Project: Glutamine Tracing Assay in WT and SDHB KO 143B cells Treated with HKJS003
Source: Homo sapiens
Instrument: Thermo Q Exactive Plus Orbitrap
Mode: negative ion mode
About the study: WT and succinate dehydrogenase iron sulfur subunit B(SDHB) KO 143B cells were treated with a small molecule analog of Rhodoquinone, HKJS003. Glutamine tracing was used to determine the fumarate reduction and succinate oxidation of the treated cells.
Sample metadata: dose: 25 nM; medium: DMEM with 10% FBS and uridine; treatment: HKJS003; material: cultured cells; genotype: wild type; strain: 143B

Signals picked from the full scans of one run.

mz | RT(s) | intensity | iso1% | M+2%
83.024 | 266 | 8.0e6 | 3 | -
145.051 | 266 | 7.2e6 | 8 | 3
109.040 | 266 | 7.0e6 | 6 | -
132.056 | 266 | 6.4e6 | 8 | 2
131.035 | 266 | 3.8e6 | 7 | 15
91.029 | 266 | 3.7e6 | 5 | -
134.035 | 266 | 2.8e6 | 7 | -
157.051 | 266 | 2.8e6 | 10 | -
92.024 | 266 | 2.7e6 | - | -
120.056 | 266 | 2.7e6 | 6 | -
148.051 | 266 | 2.5e6 | 9 | -
130.040 | 266 | 2.5e6 | 7 | 10
82.029 | 266 | 2.5e6 | - | -
118.040 | 266 | 2.4e6 | 5 | -
171.067 | 266 | 2.3e6 | 9 | -
136.051 | 266 | 2.2e6 | 7 | -
121.051 | 266 | 2.2e6 | - | -
122.035 | 266 | 2.1e6 | 8 | -
105.045 | 266 | 2.1e6 | 10 | 89
133.051 | 266 | 2.0e6 | 5 | 26
107.024 | 266 | 1.9e6 | 5 | -
159.067 | 266 | 1.8e6 | 10 | -
186.078 | 266 | 1.8e6 | 11 | -
163.062 | 266 | 1.8e6 | 7 | -
150.066 | 266 | 1.8e6 | - | -
124.051 | 266 | 1.8e6 | - | -
123.055 | 266 | 1.8e6 | 7 | -
175.062 | 266 | 1.5e6 | 9 | -
82.040 | 266 | 1.5e6 | - | -
147.067 | 266 | 1.5e6 | - | -
90.009 | 266 | 1.4e6 | - | -
99.019 | 266 | 1.4e6 | - | -
162.066 | 266 | 1.3e6 | - | -
110.035 | 266 | 1.3e6 | - | -
108.019 | 266 | 1.2e6 | - | -
81.045 | 266 | 1.2e6 | - | -
93.008 | 266 | 1.2e6 | - | -
198.078 | 266 | 1.1e6 | 10 | -
172.062 | 266 | 1.1e6 | - | -
95.024 | 266 | 1.1e6 | - | -
149.046 | 266 | 1.1e6 | - | -
144.056 | 266 | 1.1e6 | 14 | 52
189.078 | 266 | 1.0e6 | 9 | -
173.083 | 266 | 1.0e6 | 8 | -
138.066 | 266 | 1.0e6 | - | -
177.077 | 266 | 9.9e5 | - | -
114.019 | 266 | 9.5e5 | - | -
125.035 | 266 | 9.4e5 | - | -
146.071 | 266 | 9.3e5 | - | -
173.046 | 266 | 8.8e5 | - | -
94.003 | 266 | 8.8e5 | - | -
86.023 | 266 | 8.7e5 | - | -
187.062 | 266 | 8.7e5 | - | -
98.024 | 266 | 8.6e5 | - | -
202.073 | 266 | 8.4e5 | - | -
146.035 | 266 | 8.2e5 | - | -
213.089 | 266 | 8.2e5 | - | -
117.020 | 266 | 7.8e5 | - | -
111.055 | 266 | 7.6e5 | - | -
116.024 | 266 | 7.5e5 | - | -
158.046 | 266 | 7.5e5 | - | -
137.035 | 266 | 7.4e5 | - | -
160.051 | 266 | 7.2e5 | - | -
161.046 | 266 | 7.1e5 | - | -
108.056 | 266 | 7.0e5 | - | -
152.046 | 266 | 6.6e5 | - | -
184.062 | 266 | 6.5e5 | - | -
164.046 | 266 | 6.5e5 | - | -
210.078 | 266 | 6.4e5 | - | -
119.024 | 266 | 6.4e5 | - | -
96.055 | 266 | 6.4e5 | - | -
76.003 | 266 | 6.3e5 | - | -
123.019 | 266 | 6.2e5 | - | -
225.089 | 266 | 6.1e5 | 15 | -
134.071 | 266 | 6.0e5 | - | -
185.083 | 266 | 5.8e5 | - | -
135.030 | 266 | 5.7e5 | - | -
97.040 | 266 | 5.7e5 | - | -
214.073 | 266 | 5.6e5 | - | -
150.030 | 266 | 5.6e5 | - | -
216.089 | 266 | 5.5e5 | - | -
138.030 | 266 | 5.5e5 | - | -
200.094 | 266 | 5.4e5 | - | -
174.078 | 266 | 5.3e5 | - | -
161.082 | 266 | 5.2e5 | - | -
120.019 | 266 | 5.2e5 | - | -
165.077 | 266 | 5.1e5 | - | -
135.067 | 266 | 4.9e5 | - | -
183.067 | 266 | 4.9e5 | - | -
212.094 | 266 | 4.8e5 | - | -
201.078 | 266 | 4.8e5 | - | -
196.062 | 266 | 4.6e5 | - | -
174.067 | 266 | 4.6e5 | - | -
139.050 | 266 | 4.4e5 | - | -
104.024 | 266 | 4.4e5 | - | -
156.056 | 266 | 4.3e5 | - | -
228.089 | 266 | 4.3e5 | - | -
188.057 | 266 | 4.3e5 | - | -
164.082 | 266 | 4.2e5 | - | -
204.089 | 266 | 4.2e5 | - | -
159.030 | 266 | 4.2e5 | - | -
155.035 | 266 | 4.1e5 | 20 | -
203.093 | 266 | 4.1e5 | - | -
160.062 | 266 | 4.1e5 | - | -
166.061 | 266 | 4.1e5 | - | -
211.073 | 266 | 4.1e5 | - | -
113.035 | 266 | 4.1e5 | - | -
147.030 | 266 | 4.0e5 | - | -
127.050 | 266 | 4.0e5 | - | -
119.060 | 266 | 3.9e5 | - | -
115.014 | 266 | 3.9e5 | - | -
100.039 | 266 | 3.9e5 | - | -
158.072 | 266 | 3.9e5 | - | -
191.093 | 266 | 3.8e5 | - | -
162.078 | 266 | 3.8e5 | - | -
140.046 | 266 | 3.8e5 | - | -
76.987 | 266 | 3.7e5 | - | -
89.013 | 266 | 3.7e5 | - | -
94.029 | 266 | 3.6e5 | - | -
142.040 | 266 | 3.6e5 | - | -
169.051 | 266 | 3.6e5 | - | -
151.050 | 266 | 3.6e5 | - | -
191.057 | 266 | 3.6e5 | - | -
178.061 | 266 | 3.4e5 | - | -
239.105 | 266 | 3.4e5 | - | -
98.035 | 266 | 3.4e5 | - | -
179.057 | 266 | 3.4e5 | - | -
200.057 | 266 | 3.3e5 | - | -
128.034 | 267 | 1.2e6 | 7 | -
281.099 | 272 | 7.1e5 | 10 | -
218.103 | 273 | 2.0e7 | 10 | -
437.215 | 273 | 4.7e5 | 22 | -
240.085 | 273 | 4.6e5 | - | -
88.039 | 273 | 3.6e5 | - | -
118.040 | 283 | 9.6e5 | - | -
181.050 | 286 | 6.7e5 | 9 | -
106.040 | 289 | 1.5e7 | - | -
190.072 | 290 | 9.2e5 | - | -
164.071 | 293 | 1.4e7 | 10 | -
243.062 | 293 | 3.5e6 | 10 | 2
408.142 | 293 | 9.3e5 | 22 | 3
279.039 | 293 | 4.7e5 | 10 | 33
111.019 | 295 | 2.1e6 | 5 | -
147.044 | 295 | 4.7e5 | - | -
109.040 | 296 | 3.7e6 | - | -
306.058 | 296 | 2.3e6 | - | -
120.056 | 296 | 1.3e6 | - | -
89.023 | 302 | 6.8e6 | - | -
91.029 | 305 | 1.9e6 | - | -
118.040 | 305 | 1.6e6 | - | -
134.035 | 305 | 1.5e6 | - | -
120.056 | 305 | 1.4e6 | - | -
107.043 | 305 | 1.0e6 | - | -
117.020 | 305 | 3.7e5 | - | -
109.040 | 308 | 2.9e6 | - | -
166.054 | 311 | 1.1e6 | - | -
89.023 | 312 | 8.3e7 | 0 | 1
90.026 | 313 | 3.1e6 | - | -
186.045 | 313 | 6.7e5 | - | -
106.040 | 315 | 1.7e7 | - | -
187.041 | 315 | 2.8e6 | 8 | -
87.008 | 315 | 5.8e5 | - | -
76.969 | 316 | 6.7e5 | - | -
89.023 | 318 | 8.4e7 | - | -
83.024 | 319 | 3.9e6 | - | -
82.029 | 319 | 1.5e6 | - | -
80.964 | 319 | 7.7e5 | - | -
134.046 | 319 | 4.3e5 | - | -
89.023 | 321 | 5.5e7 | - | -
91.029 | 321 | 1.9e6 | - | -
105.045 | 321 | 1.2e6 | - | -
76.003 | 321 | 4.4e5 | - | -
146.965 | 322 | 9.8e5 | - | -
120.056 | 323 | 1.3e6 | - | -
129.091 | 323 | 7.4e5 | - | -
130.086 | 325 | 1.6e7 | 6 | -
89.023 | 328 | 1.8e7 | - | -
224.094 | 336 | 4.0e6 | 4 | 2
134.048 | 339 | 1.0e7 | - | -
128.034 | 339 | 4.7e6 | 7 | -
133.045 | 341 | 4.7e5 | - | -
106.040 | 342 | 1.4e7 | - | -
133.051 | 342 | 1.6e6 | - | -
131.083 | 344 | 2.7e6 | 7 | -
148.043 | 344 | 2.2e6 | - | -
148.043 | 349 | 3.5e6 | - | -
322.009 | 350 | 3.3e5 | - | -
203.082 | 354 | 2.3e6 | 10 | -
194.083 | 354 | 5.9e5 | - | -
146.045 | 359 | 2.7e6 | - | -
106.040 | 362 | 1.5e7 | - | -
91.029 | 362 | 1.6e6 | - | -
98.024 | 362 | 7.2e5 | - | -
94.979 | 365 | 4.0e6 | - | -
115.075 | 365 | 6.6e5 | - | -
130.086 | 377 | 2.3e6 | - | -
106.040 | 378 | 1.2e7 | - | -
166.054 | 378 | 1.1e6 | - | -
243.062 | 381 | 3.4e5 | 11 | -
91.029 | 384 | 1.5e6 | - | -
151.025 | 384 | 1.3e6 | 5 | -
128.034 | 390 | 9.8e5 | - | -
116.071 | 393 | 9.7e6 | 6 | -
117.068 | 393 | 8.4e5 | - | -
130.086 | 394 | 1.9e6 | - | -
91.029 | 396 | 1.6e6 | 7 | -
118.040 | 396 | 1.3e6 | - | -
120.056 | 396 | 1.2e6 | - | -
76.969 | 399 | 7.4e5 | - | -
154.946 | 399 | 3.4e5 | - | -
91.029 | 404 | 1.6e6 | - | -
114.055 | 409 | 2.4e6 | 7 | -
119.072 | 409 | 1.0e6 | - | -
120.069 | 409 | 1.0e6 | - | -
405.105 | 409 | 3.7e5 | - | -
265.045 | 409 | 5.7e5 | 10 | -
106.040 | 410 | 1.2e7 | - | -
180.066 | 410 | 1.2e7 | 10 | -
383.123 | 410 | 1.8e6 | 21 | 5
202.048 | 410 | 1.1e6 | 10 | -
354.032 | 410 | 6.6e5 | 15 | 8
106.040 | 416 | 1.8e7 | - | -
109.040 | 416 | 3.7e6 | - | -
131.035 | 416 | 2.6e6 | 7 | -
91.029 | 416 | 2.0e6 | - | -
118.040 | 416 | 1.8e6 | 8 | -
130.040 | 416 | 1.7e6 | 7 | 10
121.051 | 416 | 1.6e6 | - | -
120.056 | 416 | 1.6e6 | 6 | -
92.024 | 416 | 1.2e6 | - | -
90.009 | 416 | 1.0e6 | - | -
123.055 | 416 | 9.5e5 | - | -
108.019 | 416 | 6.5e5 | - | -
146.035 | 416 | 5.8e5 | - | -
161.046 | 416 | 5.1e5 | - | -
116.024 | 416 | 5.0e5 | - | -
225.089 | 416 | 4.7e5 | - | -
117.020 | 416 | 3.9e5 | - | -
228.089 | 416 | 3.6e5 | - | -
147.030 | 416 | 3.4e5 | - | -
196.062 | 416 | 3.3e5 | - | -
89.013 | 416 | 3.3e5 | - | -
76.003 | 417 | 3.7e5 | - | -
94.003 | 417 | 3.4e5 | - | -
130.086 | 420 | 1.4e6 | - | -
172.957 | 420 | 1.2e6 | - | -
76.969 | 420 | 7.8e5 | - | -
91.029 | 427 | 1.4e6 | - | -
135.029 | 430 | 3.4e6 | 4 | -
167.020 | 436 | 1.6e6 | 7 | -
96.969 | 440 | 1.7e6 | - | -
197.807 | 440 | 1.2e6 | - | -
195.810 | 440 | 8.5e5 | - | -
179.055 | 440 | 7.1e5 | - | -
199.805 | 440 | 4.9e5 | - | -
215.032 | 442 | 1.1e7 | 6 | 34
134.894 | 442 | 8.1e5 | - | -
160.841 | 442 | 5.9e5 | - | -
162.838 | 442 | 5.7e5 | - | -
283.030 | 442 | 1.1e6 | 7 | 4
319.007 | 443 | 5.9e5 | 14 | 34
80.916 | 443 | 3.4e5 | - | -
245.043 | 445 | 1.5e6 | 7 | 1
166.835 | 445 | 7.7e5 | - | -
361.008 | 445 | 4.3e5 | 11 | -
208.934 | 446 | 3.5e6 | - | -
162.842 | 446 | 1.9e6 | - | -
164.839 | 446 | 1.8e6 | - | -
167.833 | 446 | 7.0e5 | - | -
210.931 | 448 | 1.4e6 | - | -
286.912 | 448 | 1.1e6 | - | -
232.925 | 448 | 9.1e5 | - | -
168.831 | 448 | 3.7e5 | - | -
312.909 | 448 | 1.1e6 | - | -
289.070 | 449 | 5.3e5 | 10 | -
288.909 | 449 | 4.7e5 | - | -
96.921 | 449 | 3.8e5 | - | -
134.883 | 449 | 3.3e5 | - | -
330.919 | 449 | 9.6e5 | - | -
198.954 | 451 | 7.5e5 | - | -
314.906 | 451 | 5.5e5 | - | -
332.916 | 451 | 4.3e5 | - | -
276.932 | 451 | 4.3e5 | - | -
336.899 | 451 | 4.0e5 | 30 | -
96.969 | 452 | 4.4e6 | - | -
98.966 | 452 | 1.7e6 | - | -
157.036 | 452 | 1.5e6 | - | -
106.040 | 453 | 1.9e7 | - | -
130.888 | 453 | 4.6e6 | 11 | 42
128.891 | 453 | 4.1e6 | 13 | -
92.927 | 453 | 2.9e6 | - | -
94.924 | 453 | 2.1e6 | - | -
122.035 | 453 | 1.8e6 | - | -
175.062 | 453 | 1.2e6 | - | -
93.008 | 453 | 1.0e6 | - | -
172.062 | 453 | 8.6e5 | - | -
214.073 | 453 | 5.4e5 | - | -
119.024 | 453 | 5.1e5 | - | -
418.113 | 453 | 4.4e5 | - | -
94.003 | 453 | 4.3e5 | - | -
225.089 | 453 | 4.2e5 | - | -
140.046 | 453 | 4.2e5 | - | -
228.089 | 453 | 4.0e5 | - | -
166.061 | 453 | 3.7e5 | - | -
160.062 | 453 | 3.7e5 | - | -
191.057 | 453 | 3.4e5 | - | -
107.035 | 455 | 5.9e6 | - | -
285.046 | 455 | 1.9e6 | 5 | 2
148.051 | 455 | 1.9e6 | 7 | -
136.051 | 455 | 1.5e6 | - | -
98.024 | 455 | 8.3e5 | - | -
258.921 | 455 | 7.3e5 | - | -
173.046 | 455 | 5.7e5 | - | -
246.057 | 455 | 4.9e5 | 11 | -
284.050 | 455 | 4.4e5 | - | -
217.048 | 456 | 7.0e6 | 7 | 34
128.034 | 456 | 2.5e6 | 5 | -
181.071 | 456 | 1.6e6 | 6 | -
155.910 | 456 | 9.6e5 | - | -
157.907 | 456 | 8.3e5 | - | -
209.934 | 456 | 3.8e5 | - | -
165.040 | 456 | 3.6e5 | - | -
163.839 | 458 | 2.4e6 | - | -
165.837 | 458 | 2.2e6 | - | -
275.054 | 459 | 3.8e5 | 5 | 32
91.029 | 461 | 1.4e6 | - | -
216.036 | 461 | 4.4e5 | - | -
215.032 | 464 | 6.3e6 | - | -
217.030 | 464 | 2.1e6 | - | -
176.009 | 464 | 3.7e5 | - | -
91.029 | 465 | 1.1e6 | - | -
203.028 | 467 | 3.8e5 | - | -
118.050 | 471 | 2.5e7 | 5 | -
74.023 | 471 | 1.3e6 | - | -
200.054 | 471 | 3.7e5 | - | -
298.115 | 471 | 7.8e6 | 11 | 2
259.091 | 471 | 2.2e6 | 9 | -
306.101 | 471 | 3.9e5 | 10 | -
292.017 | 471 | 3.6e5 | - | -
106.040 | 472 | 1.0e7 | - | -
128.034 | 472 | 1.8e6 | - | -
195.051 | 472 | 1.4e6 | 7 | -
242.052 | 472 | 6.9e5 | - | -
430.157 | 475 | 3.4e5 | 17 | -
107.035 | 478 | 5.6e6 | - | -
136.051 | 478 | 9.6e5 | - | -
179.055 | 481 | 9.3e5 | - | -
78.958 | 481 | 6.6e5 | - | -
130.050 | 481 | 6.3e5 | - | -
71.013 | 481 | 4.1e5 | - | -
367.106 | 481 | 3.6e6 | 13 | 3
154.061 | 482 | 3.0e6 | 7 | -
366.109 | 482 | 9.5e5 | - | -
113.023 | 482 | 7.6e5 | - | -
130.061 | 482 | 4.3e5 | - | -
387.166 | 482 | 3.4e5 | - | -
242.080 | 483 | 1.5e6 | 7 | -
171.006 | 484 | 9.6e6 | 4 | 1
318.096 | 484 | 5.2e6 | 10 | -
302.101 | 484 | 2.1e6 | 9 | 2
197.022 | 484 | 1.8e6 | 5 | -
88.039 | 485 | 3.2e6 | 3 | -
256.096 | 485 | 2.3e6 | 8 | 4
89.036 | 485 | 1.1e6 | - | -
226.048 | 485 | 5.1e5 | 7 | -
118.040 | 487 | 1.2e6 | - | -
332.137 | 488 | 4.0e6 | 7 | 2
409.176 | 489 | 1.8e6 | 9 | 2
381.111 | 489 | 1.2e6 | 10 | -
231.099 | 489 | 3.4e5 | 6 | -
218.067 | 492 | 5.2e5 | - | -
146.064 | 492 | 3.3e5 | - | -
271.004 | 494 | 1.2e6 | - | -
223.083 | 494 | 8.8e5 | - | -
121.029 | 494 | 6.2e5 | - | -
152.083 | 494 | 4.8e5 | - | -
152.011 | 494 | 4.4e5 | - | -
152.058 | 494 | 4.1e5 | - | -
152.062 | 494 | 3.7e5 | - | -
124.006 | 495 | 6.7e7 | 2 | 4
106.040 | 495 | 1.2e7 | - | -
145.061 | 495 | 5.3e6 | - | -
107.035 | 495 | 5.1e6 | - | -
83.024 | 495 | 2.3e6 | - | -
151.075 | 495 | 2.3e6 | - | -
79.956 | 495 | 1.4e6 | - | -
91.029 | 495 | 1.3e6 | - | -
154.076 | 495 | 1.2e6 | - | -
122.035 | 495 | 1.2e6 | - | -
136.051 | 495 | 8.7e5 | - | -
249.022 | 495 | 8.1e5 | - | -
129.091 | 495 | 7.9e5 | - | -
125.006 | 495 | 5.7e5 | - | -
116.050 | 495 | 5.7e5 | - | -
224.081 | 495 | 5.0e5 | - | -
127.050 | 495 | 4.5e5 | - | -
152.072 | 496 | 1.8e8 | - | -
134.061 | 496 | 1.1e7 | - | -
151.069 | 496 | 7.4e6 | - | -
128.034 | 496 | 1.7e6 | - | -
